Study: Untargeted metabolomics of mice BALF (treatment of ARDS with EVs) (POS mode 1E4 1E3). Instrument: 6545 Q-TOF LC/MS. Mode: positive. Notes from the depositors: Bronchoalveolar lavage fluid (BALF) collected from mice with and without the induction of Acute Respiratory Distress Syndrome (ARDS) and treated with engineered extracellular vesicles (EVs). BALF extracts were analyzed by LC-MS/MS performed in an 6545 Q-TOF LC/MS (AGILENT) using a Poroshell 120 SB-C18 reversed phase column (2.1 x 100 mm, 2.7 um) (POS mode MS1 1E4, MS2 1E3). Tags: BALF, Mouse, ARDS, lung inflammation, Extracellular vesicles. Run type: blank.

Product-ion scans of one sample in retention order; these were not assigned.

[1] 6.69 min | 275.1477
	(275.148, 100)
	(242.945, 10)
	(243.921, 7)
	(249.907, 6)
	(240.858, 6)
	(256.957, 6)
	(257.117, 6)
	(266.909, 5)
	(243.058, 4)
	(257.042, 4)
	(242.917, 4)
	(257.936, 3)
	(215.041, 3)
	(234.948, 3)

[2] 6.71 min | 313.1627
	(313.163, 100)
	(295.974, 8)
	(278.889, 7)
	(294.976, 6)
	(295.084, 6)
	(248.919, 5)
	(298.014, 5)
	(267.057, 5)
	(295.014, 5)
	(167.069, 4)
	(303.815, 3)
	(280.921, 2)
	(60.081, 2)
	(253.066, 2)

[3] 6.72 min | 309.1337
	(309.130, 100)
	(223.997, 16)
	(252.910, 10)
	(207.095, 9)
	(222.916, 8)
	(240.890, 8)
	(147.008, 8)
	(244.888, 8)
	(221.117, 8)
	(204.902, 8)
	(230.941, 7)
	(110.975, 7)
	(256.907, 7)
	(278.949, 7)

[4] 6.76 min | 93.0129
	(93.013, 100)
	(75.001, 8)
	(60.950, 4)
	(90.997, 3)
	(84.956, 1)
	(63.006, 1)

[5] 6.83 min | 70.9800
	(70.979, 100)
	(55.934, 44)
	(53.036, 22)

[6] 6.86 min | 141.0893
	(79.013, 100)
	(76.928, 100)
	(78.964, 27)
	(90.903, 26)
	(74.929, 17)
	(95.060, 13)
	(76.996, 12)
	(122.992, 7)
	(84.962, 6)
	(90.980, 5)

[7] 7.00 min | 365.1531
	(365.152, 100)
	(233.069, 29)
	(277.095, 20)
	(118.923, 15)
	(321.119, 14)
	(215.058, 11)
	(125.022, 11)
	(76.928, 10)
	(246.913, 9)
	(286.840, 9)
	(310.827, 8)
	(300.875, 8)
	(319.209, 7)
	(250.914, 7)

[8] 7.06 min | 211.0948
	(84.961, 100)
	(123.040, 74)
	(161.021, 60)
	(146.961, 48)
	(178.960, 33)
	(80.946, 28)
	(174.958, 27)
	(160.974, 21)
	(166.938, 20)
	(88.979, 18)
	(102.971, 11)
	(134.960, 11)
	(128.106, 11)
	(172.925, 9)

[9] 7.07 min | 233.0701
	(187.066, 100)
	(129.023, 73)
	(70.980, 55)
	(143.039, 27)
	(96.993, 17)
	(170.906, 14)
	(233.068, 12)
	(170.928, 10)
	(200.943, 8)
	(119.051, 8)
	(127.007, 8)
	(74.933, 8)
	(131.005, 7)
	(136.927, 7)

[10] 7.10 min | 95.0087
	(95.008, 100)
	(63.026, 12)
	(67.053, 6)
	(64.996, 3)
	(63.041, 2)
	(63.061, 1)

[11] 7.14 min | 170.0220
	(120.007, 100)
	(121.007, 74)
	(92.901, 63)
	(58.962, 48)
	(74.926, 47)
	(118.918, 46)
	(131.002, 43)
	(56.941, 42)
	(134.022, 35)
	(84.961, 31)
	(138.022, 26)
	(140.934, 25)
	(97.945, 21)
	(89.998, 19)

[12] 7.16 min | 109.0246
	(109.024, 100)
	(79.014, 17)
	(76.928, 10)
	(84.960, 7)
	(90.980, 5)
	(107.005, 2)

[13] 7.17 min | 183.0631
	(136.934, 100)
	(133.025, 79)
	(139.052, 30)
	(127.932, 29)
	(147.916, 29)
	(118.924, 28)
	(146.962, 26)
	(150.908, 23)
	(118.964, 22)
	(78.984, 21)
	(124.968, 21)
	(101.006, 20)
	(119.009, 19)
	(84.960, 19)

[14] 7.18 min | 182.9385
	(182.940, 100)
	(136.931, 60)
	(165.051, 39)
	(151.034, 23)
	(136.981, 16)
	(164.928, 16)
	(166.927, 14)
	(145.913, 13)
	(133.024, 10)
	(154.970, 10)
	(168.008, 7)
	(165.016, 6)
	(151.007, 6)
	(150.921, 6)

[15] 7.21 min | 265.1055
	(265.106, 100)
	(200.805, 27)
	(136.931, 22)
	(232.880, 20)
	(196.856, 17)
	(177.087, 17)
	(185.002, 16)
	(170.925, 15)
	(166.924, 14)
	(214.934, 13)
	(188.894, 12)
	(84.959, 11)
	(188.985, 9)
	(228.944, 8)

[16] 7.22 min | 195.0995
	(84.960, 100)
	(147.021, 15)
	(138.066, 15)
	(130.946, 14)
	(142.949, 13)
	(158.901, 11)
	(133.006, 9)
	(106.953, 9)
	(103.017, 7)
	(144.960, 7)
	(116.985, 7)
	(176.898, 7)
	(144.998, 7)
	(137.913, 6)

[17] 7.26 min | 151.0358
	(103.015, 100)
	(88.998, 61)
	(133.025, 38)
	(119.008, 29)
	(86.958, 25)
	(83.009, 18)
	(63.001, 10)
	(68.982, 10)
	(73.001, 10)
	(118.965, 10)
	(58.956, 9)
	(62.944, 9)
	(132.983, 9)
	(104.995, 7)

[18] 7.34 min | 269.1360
	(218.934, 100)
	(192.940, 74)
	(181.083, 62)
	(250.912, 53)
	(204.891, 30)
	(226.891, 30)
	(269.135, 28)
	(226.152, 27)
	(204.904, 25)
	(188.944, 25)
	(250.946, 25)
	(218.993, 20)
	(84.957, 20)
	(183.070, 18)

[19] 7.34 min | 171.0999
	(152.980, 100)
	(121.003, 66)
	(122.968, 53)
	(134.970, 43)
	(147.974, 30)
	(171.098, 28)
	(153.089, 23)
	(126.946, 18)
	(90.993, 17)
	(74.931, 10)
	(135.021, 5)
	(151.015, 4)
	(127.007, 3)

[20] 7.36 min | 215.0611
	(84.960, 100)
	(136.934, 37)
	(197.048, 14)
	(111.012, 12)
	(169.053, 11)
	(165.038, 10)
	(113.097, 9)
	(96.993, 9)
	(140.919, 7)
	(135.012, 7)
	(111.136, 6)
	(151.043, 6)
	(95.085, 5)
	(148.925, 4)

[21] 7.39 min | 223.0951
	(223.097, 100)
	(84.960, 97)
	(172.934, 59)
	(190.908, 42)
	(190.943, 39)
	(188.932, 30)
	(154.961, 28)
	(126.965, 25)
	(190.982, 23)
	(112.990, 21)
	(187.020, 17)
	(205.015, 16)
	(169.054, 13)
	(205.088, 12)

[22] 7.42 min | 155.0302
	(95.009, 100)
	(90.904, 39)
	(136.932, 16)
	(64.998, 16)
	(124.963, 16)
	(123.002, 15)
	(76.999, 15)
	(75.002, 14)
	(92.992, 13)
	(90.980, 11)
	(106.996, 7)
	(120.948, 5)
	(95.087, 4)
	(62.981, 4)

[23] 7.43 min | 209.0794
	(209.077, 100)
	(190.965, 57)
	(84.960, 37)
	(172.934, 34)
	(177.902, 31)
	(163.893, 31)
	(81.962, 26)
	(162.893, 24)
	(176.944, 20)
	(176.966, 20)
	(164.942, 20)
	(164.911, 19)
	(150.940, 17)
	(80.947, 14)

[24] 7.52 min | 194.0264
	(194.025, 100)
	(184.917, 2)
	(116.986, 2)
	(162.020, 2)
	(134.098, 2)
	(84.956, 2)
	(161.988, 2)
	(168.934, 2)
	(107.052, 2)
	(176.142, 1)
	(175.937, 1)
	(166.978, 1)
	(69.032, 1)
	(176.029, 1)

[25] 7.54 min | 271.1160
	(197.079, 100)
	(149.021, 67)
	(224.907, 50)
	(252.943, 49)
	(252.988, 47)
	(225.041, 44)
	(127.989, 42)
	(218.886, 41)
	(192.910, 40)
	(140.923, 36)
	(252.906, 35)
	(84.961, 33)
	(234.930, 31)
	(225.106, 27)

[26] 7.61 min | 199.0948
	(84.959, 100)
	(180.973, 95)
	(166.958, 81)
	(120.953, 77)
	(181.070, 74)
	(111.082, 66)
	(156.973, 66)
	(153.020, 65)
	(166.993, 59)
	(135.023, 48)
	(150.961, 44)
	(117.926, 43)
	(136.983, 40)
	(135.068, 27)

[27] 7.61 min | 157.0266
	(74.931, 100)
	(92.902, 81)
	(60.951, 61)
	(84.959, 54)
	(124.927, 51)
	(68.979, 44)
	(138.954, 35)
	(150.859, 31)
	(72.936, 23)
	(92.976, 22)
	(124.871, 17)
	(92.950, 17)
	(111.081, 15)
	(86.004, 14)

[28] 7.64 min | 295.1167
	(295.116, 100)
	(258.948, 13)
	(249.114, 10)
	(196.955, 5)
	(207.100, 5)
	(167.115, 5)
	(156.986, 5)
	(225.868, 4)
	(263.002, 4)
	(88.977, 4)
	(231.033, 4)
	(262.979, 4)
	(200.950, 3)
	(89.060, 3)

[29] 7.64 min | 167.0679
	(84.959, 100)
	(88.953, 70)
	(106.974, 53)
	(120.954, 46)
	(105.008, 33)
	(74.932, 31)
	(121.006, 21)
	(134.930, 19)
	(98.984, 14)
	(60.951, 13)
	(80.992, 12)
	(147.041, 12)
	(104.951, 11)
	(77.017, 10)

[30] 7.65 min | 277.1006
	(173.048, 100)
	(231.089, 91)
	(115.008, 56)
	(84.960, 43)
	(162.935, 25)
	(261.869, 24)
	(230.923, 24)
	(229.077, 21)
	(196.944, 21)
	(226.938, 19)
	(145.017, 18)
	(113.003, 17)
	(96.995, 17)
	(211.883, 16)

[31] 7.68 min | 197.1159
	(147.041, 100)
	(147.053, 99)
	(132.902, 89)
	(197.117, 88)
	(146.958, 79)
	(164.946, 54)
	(136.932, 51)
	(84.960, 43)
	(117.032, 41)
	(178.955, 41)
	(178.977, 37)
	(144.941, 37)
	(150.956, 36)
	(147.003, 35)

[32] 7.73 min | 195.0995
	(84.959, 100)
	(195.102, 16)
	(147.021, 15)
	(119.011, 12)
	(177.031, 10)
	(116.909, 10)
	(144.939, 9)
	(176.982, 8)
	(144.959, 8)
	(142.939, 8)
	(148.956, 7)
	(135.095, 7)
	(122.967, 7)
	(134.910, 5)

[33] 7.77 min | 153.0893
	(88.953, 100)
	(105.009, 74)
	(122.971, 67)
	(65.039, 64)
	(90.903, 62)
	(93.036, 59)
	(90.993, 54)
	(121.007, 54)
	(125.060, 49)
	(84.958, 42)
	(120.954, 39)
	(117.934, 31)
	(102.997, 29)
	(56.963, 29)

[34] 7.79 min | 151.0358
	(103.014, 100)
	(133.024, 52)
	(86.963, 44)
	(89.000, 29)
	(84.959, 19)
	(118.973, 10)
	(118.962, 7)
	(83.007, 7)
	(119.010, 7)
	(121.011, 6)
	(136.100, 5)
	(90.998, 5)
	(55.018, 4)
	(94.901, 3)

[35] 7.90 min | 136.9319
	(136.932, 100)
	(119.010, 6)
	(120.969, 5)
	(86.967, 3)
	(102.959, 2)

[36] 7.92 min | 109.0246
	(109.026, 100)
	(79.012, 32)
	(76.926, 18)
	(84.960, 17)
	(76.997, 12)
	(68.983, 11)
	(81.031, 7)
	(99.943, 5)
	(90.978, 5)
	(101.008, 2)
	(95.005, 1)
	(84.985, 1)

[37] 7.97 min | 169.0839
	(136.931, 100)
	(119.010, 43)
	(118.921, 29)
	(60.938, 24)
	(103.014, 15)
	(151.038, 14)
	(133.024, 13)
	(55.054, 12)
	(121.014, 12)
	(79.052, 11)
	(106.953, 10)
	(78.964, 8)
	(126.029, 8)
	(95.083, 7)

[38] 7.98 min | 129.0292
	(129.030, 100)
	(84.960, 11)
	(100.930, 7)
	(109.024, 7)
	(69.068, 5)
	(100.951, 5)
	(96.951, 4)
	(97.003, 4)
	(74.954, 3)
	(100.992, 3)
	(56.941, 2)
	(110.937, 2)

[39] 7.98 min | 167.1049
	(88.954, 100)
	(120.953, 69)
	(84.960, 54)
	(134.941, 36)
	(136.984, 36)
	(106.975, 33)
	(134.955, 32)
	(77.039, 31)
	(74.929, 30)
	(102.929, 21)
	(148.957, 20)
	(152.961, 19)
	(105.009, 15)
	(102.996, 15)

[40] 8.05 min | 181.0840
	(84.960, 100)
	(116.931, 16)
	(134.944, 16)
	(93.012, 9)
	(162.939, 9)
	(134.985, 9)
	(133.004, 7)
	(150.965, 7)
	(150.915, 6)
	(106.918, 6)
	(144.927, 5)
	(163.019, 5)
	(120.986, 5)
	(100.937, 5)

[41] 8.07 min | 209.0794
	(191.069, 100)
	(177.899, 77)
	(84.960, 74)
	(161.039, 65)
	(164.946, 62)
	(209.081, 57)
	(114.985, 36)
	(172.931, 33)
	(176.927, 32)
	(172.954, 30)
	(190.966, 26)
	(206.883, 24)
	(97.031, 23)
	(188.939, 23)

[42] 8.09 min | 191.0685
	(84.960, 100)
	(172.936, 27)
	(154.923, 23)
	(161.035, 17)
	(163.013, 16)
	(114.967, 15)
	(128.947, 14)
	(191.069, 13)
	(76.927, 12)
	(175.873, 11)
	(99.011, 11)
	(154.971, 9)
	(148.954, 9)
	(74.928, 8)

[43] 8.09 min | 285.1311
	(234.950, 100)
	(84.958, 67)
	(213.938, 61)
	(177.019, 53)
	(69.032, 52)
	(197.075, 51)
	(285.135, 49)
	(56.965, 48)
	(123.043, 45)
	(252.976, 41)
	(151.007, 40)
	(123.080, 39)
	(253.050, 36)
	(267.929, 35)

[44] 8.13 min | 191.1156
	(191.116, 100)
	(172.932, 85)
	(147.906, 74)
	(154.971, 47)
	(181.026, 41)
	(103.014, 39)
	(172.955, 38)
	(84.962, 38)
	(142.930, 35)
	(93.062, 31)
	(52.939, 31)
	(172.981, 30)
	(98.975, 29)
	(128.945, 29)

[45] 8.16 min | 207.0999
	(207.101, 100)
	(160.993, 8)
	(174.976, 7)
	(175.002, 6)
	(117.023, 4)
	(188.995, 4)
	(174.930, 3)
	(75.000, 2)
	(161.039, 2)

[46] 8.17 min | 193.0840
	(84.960, 100)
	(174.975, 34)
	(156.961, 25)
	(172.933, 20)
	(128.946, 19)
	(132.903, 18)
	(193.082, 16)
	(131.008, 15)
	(132.987, 11)
	(136.946, 11)
	(103.012, 10)
	(129.004, 10)
	(88.997, 9)
	(87.019, 7)

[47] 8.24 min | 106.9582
	(75.003, 100)
	(74.930, 78)
	(59.008, 58)
	(89.019, 26)
	(88.953, 16)
	(69.986, 11)
	(77.018, 7)
	(77.004, 6)
	(78.951, 4)
	(79.053, 3)
	(60.987, 2)

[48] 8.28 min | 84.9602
	(84.960, 100)
	(56.965, 15)
	(56.941, 6)

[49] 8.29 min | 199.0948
	(84.960, 100)
	(199.094, 80)
	(166.963, 79)
	(120.953, 61)
	(154.951, 49)
	(150.961, 46)
	(167.042, 43)
	(181.012, 37)
	(116.936, 35)
	(104.963, 28)
	(152.898, 27)
	(181.087, 26)
	(104.945, 25)
	(75.001, 25)

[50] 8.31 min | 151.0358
	(103.015, 100)
	(86.955, 39)
	(84.961, 34)
	(133.026, 27)
	(88.999, 25)
	(119.011, 15)
	(74.931, 15)
	(109.061, 15)
	(105.031, 13)
	(100.971, 13)
	(85.965, 11)
	(59.046, 11)
	(123.952, 8)
	(116.930, 7)

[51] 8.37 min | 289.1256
	(289.127, 100)
	(217.105, 11)
	(261.096, 9)
	(224.908, 4)
	(256.945, 3)
	(254.832, 3)
	(96.976, 2)
	(210.906, 2)
	(192.884, 2)
	(83.009, 2)
	(129.012, 1)
	(212.892, 1)
	(247.884, 1)
	(238.922, 1)

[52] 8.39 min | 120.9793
	(88.952, 100)
	(120.976, 53)
	(93.014, 29)
	(84.960, 19)
	(102.971, 15)
	(103.004, 10)
	(92.898, 8)
	(103.036, 7)
	(116.985, 6)
	(91.034, 6)
	(90.991, 4)
	(62.981, 3)
	(104.956, 3)
	(63.000, 3)

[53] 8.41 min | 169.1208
	(118.920, 100)
	(169.122, 67)
	(136.932, 57)
	(119.010, 39)
	(121.015, 27)
	(137.047, 19)
	(108.970, 18)
	(122.952, 13)
	(116.931, 11)
	(62.984, 11)
	(133.026, 10)
	(108.923, 9)
	(137.023, 8)
	(84.961, 8)

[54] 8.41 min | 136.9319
	(136.931, 100)
	(119.009, 15)
	(118.921, 12)
	(105.008, 7)
	(118.953, 6)
	(101.009, 4)
	(119.136, 2)
	(106.943, 2)
	(127.875, 1)

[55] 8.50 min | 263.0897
	(84.961, 100)
	(231.092, 66)
	(198.940, 39)
	(213.079, 35)
	(186.900, 18)
	(194.858, 15)
	(195.068, 14)
	(216.994, 13)
	(226.961, 12)
	(231.033, 12)
	(134.989, 11)
	(111.117, 11)
	(179.852, 10)
	(111.079, 9)

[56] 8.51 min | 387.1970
	(241.069, 100)
	(181.047, 31)
	(169.121, 14)
	(239.121, 8)
	(264.996, 7)
	(330.920, 5)
	(159.063, 4)
	(117.056, 4)
	(235.045, 4)
	(331.867, 4)
	(242.145, 4)
	(323.969, 4)
	(315.015, 4)
	(130.040, 4)

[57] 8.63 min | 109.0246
	(109.024, 100)
	(79.015, 39)
	(76.929, 19)
	(85.014, 2)

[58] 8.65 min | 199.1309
	(84.960, 100)
	(199.131, 56)
	(166.958, 32)
	(135.021, 22)
	(120.956, 21)
	(138.960, 20)
	(180.974, 19)
	(136.987, 19)
	(150.965, 17)
	(121.099, 14)
	(57.071, 14)
	(124.940, 12)
	(88.951, 11)
	(105.010, 10)

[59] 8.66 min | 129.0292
	(97.003, 100)
	(56.943, 33)
	(84.959, 25)
	(79.014, 14)
	(83.008, 12)
	(96.955, 12)
	(68.982, 9)
	(85.024, 9)
	(96.898, 7)
	(109.024, 6)
	(76.998, 6)
	(101.019, 5)
	(112.989, 4)
	(60.984, 4)

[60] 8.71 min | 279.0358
	(149.024, 100)
	(279.037, 35)
	(246.973, 34)
	(224.911, 31)
	(214.916, 25)
	(158.998, 21)
	(233.029, 21)
	(216.999, 20)
	(84.960, 19)
	(170.927, 19)
	(218.912, 18)
	(216.937, 17)
	(189.004, 17)
	(168.858, 15)

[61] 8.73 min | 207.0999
	(69.019, 100)
	(156.960, 92)
	(118.009, 91)
	(207.103, 88)
	(174.980, 49)
	(138.934, 41)
	(192.903, 40)
	(72.045, 40)
	(142.978, 36)
	(98.974, 35)
	(174.952, 34)
	(170.935, 33)
	(142.966, 28)
	(128.994, 22)

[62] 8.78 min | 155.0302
	(95.008, 100)
	(90.904, 50)
	(76.997, 28)
	(123.002, 18)
	(90.979, 17)
	(124.965, 15)
	(122.928, 14)
	(64.999, 9)
	(84.961, 9)
	(75.004, 8)
	(92.991, 7)
	(62.980, 6)
	(55.052, 5)
	(118.919, 5)

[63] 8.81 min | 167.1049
	(88.953, 100)
	(84.961, 73)
	(98.985, 49)
	(106.975, 40)
	(148.959, 33)
	(134.885, 31)
	(120.952, 25)
	(104.967, 24)
	(126.961, 24)
	(167.103, 23)
	(61.030, 23)
	(135.020, 20)
	(108.971, 19)
	(65.977, 17)

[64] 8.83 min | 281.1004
	(281.100, 100)
	(230.961, 24)
	(198.928, 15)
	(216.939, 12)
	(221.076, 12)
	(162.128, 10)
	(193.086, 10)
	(212.955, 10)
	(198.963, 9)
	(188.909, 8)
	(194.911, 7)
	(81.964, 7)
	(230.939, 7)
	(244.968, 7)

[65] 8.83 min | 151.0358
	(103.015, 100)
	(133.026, 60)
	(119.012, 27)
	(84.958, 24)
	(89.015, 18)
	(86.956, 18)
	(101.009, 12)
	(118.989, 11)
	(118.967, 9)
	(122.945, 7)
	(82.959, 6)
	(75.003, 5)
	(85.965, 5)
	(100.953, 4)

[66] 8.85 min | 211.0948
	(121.003, 100)
	(157.943, 83)
	(120.954, 79)
	(134.968, 50)
	(161.023, 49)
	(149.021, 43)
	(178.954, 37)
	(178.886, 36)
	(84.962, 34)
	(178.994, 33)
	(142.965, 30)
	(133.022, 29)
	(166.938, 22)
	(146.960, 22)

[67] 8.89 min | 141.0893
	(141.089, 100)
	(108.953, 28)
	(109.024, 10)
	(123.003, 10)
	(124.946, 8)
	(105.001, 8)
	(76.928, 7)
	(97.033, 7)
	(96.928, 7)
	(94.946, 6)
	(127.036, 6)
	(112.986, 6)
	(61.028, 5)
	(113.060, 5)

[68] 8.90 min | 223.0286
	(132.995, 100)
	(84.960, 92)
	(177.024, 35)
	(161.952, 21)
	(165.027, 18)
	(130.889, 16)
	(128.945, 14)
	(197.892, 13)
	(146.935, 11)
	(159.011, 11)
	(160.988, 10)
	(172.956, 9)
	(174.967, 9)
	(204.877, 7)

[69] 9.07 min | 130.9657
	(84.961, 100)
	(130.965, 49)
	(87.946, 13)
	(98.983, 10)
	(86.973, 5)
	(100.936, 3)
	(102.992, 3)
	(84.994, 3)
	(98.938, 2)

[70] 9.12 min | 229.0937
	(197.065, 100)
	(84.958, 83)
	(68.981, 47)
	(180.991, 46)
	(150.949, 35)
	(214.151, 31)
	(179.054, 30)
	(74.931, 27)
	(197.049, 26)
	(56.963, 26)
	(165.910, 25)
	(164.942, 25)
	(167.033, 25)
	(182.865, 24)

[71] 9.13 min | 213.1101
	(195.033, 100)
	(84.961, 71)
	(163.019, 46)
	(82.945, 42)
	(181.079, 41)
	(118.927, 40)
	(155.908, 39)
	(134.941, 39)
	(194.906, 38)
	(162.902, 28)
	(195.092, 21)
	(164.981, 13)
	(116.931, 12)
	(192.933, 10)

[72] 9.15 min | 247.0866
	(247.086, 100)
	(173.047, 54)
	(84.996, 52)
	(129.021, 34)
	(84.959, 21)
	(140.916, 18)
	(214.916, 12)
	(182.963, 9)
	(164.961, 9)
	(201.008, 9)
	(182.936, 8)
	(196.989, 8)
	(155.885, 8)
	(175.052, 7)

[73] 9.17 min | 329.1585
	(329.161, 100)
	(181.088, 45)
	(183.062, 43)
	(209.047, 42)
	(228.895, 39)
	(213.066, 33)
	(226.178, 33)
	(221.021, 32)
	(239.037, 30)
	(225.894, 30)
	(151.073, 28)
	(138.062, 27)
	(264.982, 27)
	(222.922, 27)

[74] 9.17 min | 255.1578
	(255.157, 100)
	(84.960, 46)
	(204.984, 19)
	(237.095, 15)
	(191.907, 14)
	(190.911, 12)
	(190.105, 11)
	(237.886, 10)
	(178.955, 10)
	(180.938, 9)
	(170.972, 9)
	(134.047, 8)
	(163.041, 8)
	(158.997, 8)

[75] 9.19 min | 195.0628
	(195.064, 100)
	(162.993, 9)
	(130.966, 7)
	(116.985, 6)
	(80.946, 5)
	(84.957, 4)
	(177.031, 4)
	(134.941, 3)
	(162.935, 3)
	(162.947, 2)
	(148.958, 2)
	(165.911, 2)
	(109.026, 2)
	(130.943, 2)

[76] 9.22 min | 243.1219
	(243.119, 100)
	(84.960, 49)
	(109.100, 37)
	(206.924, 23)
	(179.107, 20)
	(167.039, 16)
	(56.964, 16)
	(192.947, 15)
	(211.029, 15)
	(166.919, 15)
	(178.958, 14)
	(194.965, 13)
	(180.888, 13)
	(192.930, 10)

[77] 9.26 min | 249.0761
	(109.101, 100)
	(185.056, 25)
	(195.085, 20)
	(167.047, 8)
	(69.068, 7)
	(216.945, 7)
	(123.114, 7)
	(216.913, 7)
	(217.025, 6)
	(177.074, 6)
	(230.968, 6)
	(212.950, 6)
	(198.939, 5)
	(231.073, 5)

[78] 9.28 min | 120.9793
	(88.953, 100)
	(102.970, 25)
	(84.960, 15)
	(103.005, 14)
	(93.011, 13)
	(75.001, 10)
	(111.945, 10)
	(104.934, 10)
	(91.032, 9)
	(92.978, 6)
	(59.007, 6)
	(92.896, 6)
	(90.992, 5)
	(76.998, 3)

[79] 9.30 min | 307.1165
	(307.116, 100)
	(167.104, 22)
	(107.084, 14)
	(175.109, 13)
	(84.960, 11)
	(280.856, 11)
	(260.919, 9)
	(51.941, 8)
	(197.043, 8)
	(271.019, 8)
	(148.928, 8)
	(289.009, 7)
	(193.053, 7)
	(242.945, 7)

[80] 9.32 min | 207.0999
	(84.959, 100)
	(100.989, 27)
	(56.963, 25)
	(169.083, 25)
	(105.000, 23)
	(111.000, 22)
	(192.966, 20)
	(160.989, 19)
	(132.990, 18)
	(174.980, 18)
	(189.008, 17)
	(188.945, 15)
	(207.099, 13)
	(147.918, 13)

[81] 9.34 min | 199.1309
	(199.131, 100)
	(84.960, 66)
	(180.978, 31)
	(120.953, 16)
	(181.056, 16)
	(121.063, 15)
	(122.967, 13)
	(150.966, 12)
	(60.935, 12)
	(115.074, 11)
	(56.965, 11)
	(166.956, 10)
	(138.968, 10)
	(153.021, 7)

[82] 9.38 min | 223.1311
	(172.934, 100)
	(153.024, 87)
	(195.901, 86)
	(133.024, 82)
	(105.034, 57)
	(223.133, 56)
	(156.959, 41)
	(190.947, 41)
	(191.101, 37)
	(205.053, 34)
	(153.046, 33)
	(204.981, 33)
	(186.934, 33)
	(161.944, 28)

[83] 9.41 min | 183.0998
	(118.921, 100)
	(133.026, 87)
	(84.960, 83)
	(118.966, 61)
	(134.999, 59)
	(164.955, 56)
	(150.952, 44)
	(81.069, 42)
	(136.929, 40)
	(105.070, 40)
	(106.990, 31)
	(103.014, 27)
	(97.027, 24)
	(164.928, 21)

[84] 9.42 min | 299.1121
	(299.110, 100)
	(213.074, 52)
	(195.062, 30)
	(266.116, 16)
	(258.959, 15)
	(220.883, 15)
	(143.111, 14)
	(192.890, 12)
	(234.935, 11)
	(220.958, 10)
	(255.099, 9)
	(231.947, 9)
	(85.062, 9)
	(263.058, 9)

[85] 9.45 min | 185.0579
	(122.969, 100)
	(136.986, 88)
	(152.980, 52)
	(109.100, 24)
	(120.952, 24)
	(74.931, 22)
	(121.008, 21)
	(134.977, 21)
	(118.945, 20)
	(166.996, 20)
	(166.934, 18)
	(100.938, 16)
	(135.019, 14)
	(124.960, 13)

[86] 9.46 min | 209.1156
	(209.114, 100)
	(177.039, 15)
	(191.080, 12)
	(190.984, 9)
	(84.961, 8)
	(162.995, 7)
	(176.971, 7)
	(144.979, 6)
	(191.007, 6)
	(190.950, 5)
	(196.939, 2)
	(177.012, 1)
	(158.864, 1)
	(191.049, 1)

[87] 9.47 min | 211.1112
	(211.115, 100)
	(178.956, 23)
	(192.934, 22)
	(128.947, 21)
	(84.959, 20)
	(66.058, 19)
	(166.939, 14)
	(54.982, 14)
	(178.879, 12)
	(192.949, 8)
	(98.983, 7)
	(178.984, 3)

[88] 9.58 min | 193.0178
	(160.992, 100)
	(117.001, 60)
	(84.960, 47)
	(161.017, 26)
	(162.985, 13)
	(130.984, 12)
	(151.909, 11)
	(99.047, 11)
	(131.009, 10)
	(105.001, 9)
	(114.943, 5)
	(95.083, 4)
	(56.963, 4)
	(178.998, 4)

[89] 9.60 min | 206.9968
	(160.991, 100)
	(117.001, 82)
	(84.961, 64)
	(97.099, 57)
	(82.979, 56)
	(156.970, 26)
	(105.030, 23)
	(154.980, 22)
	(161.991, 21)
	(156.997, 21)
	(174.933, 19)
	(160.949, 19)
	(82.959, 16)
	(56.963, 12)

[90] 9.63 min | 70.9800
	(71.049, 100)
	(70.980, 21)
	(71.093, 2)

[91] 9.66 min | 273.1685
	(273.169, 100)
	(173.047, 16)
	(99.044, 11)
	(84.961, 8)
	(245.070, 8)
	(95.085, 7)
	(208.921, 5)
	(222.888, 5)
	(73.065, 4)
	(199.021, 4)
	(194.967, 3)
	(164.870, 3)
	(213.102, 3)
	(208.947, 3)
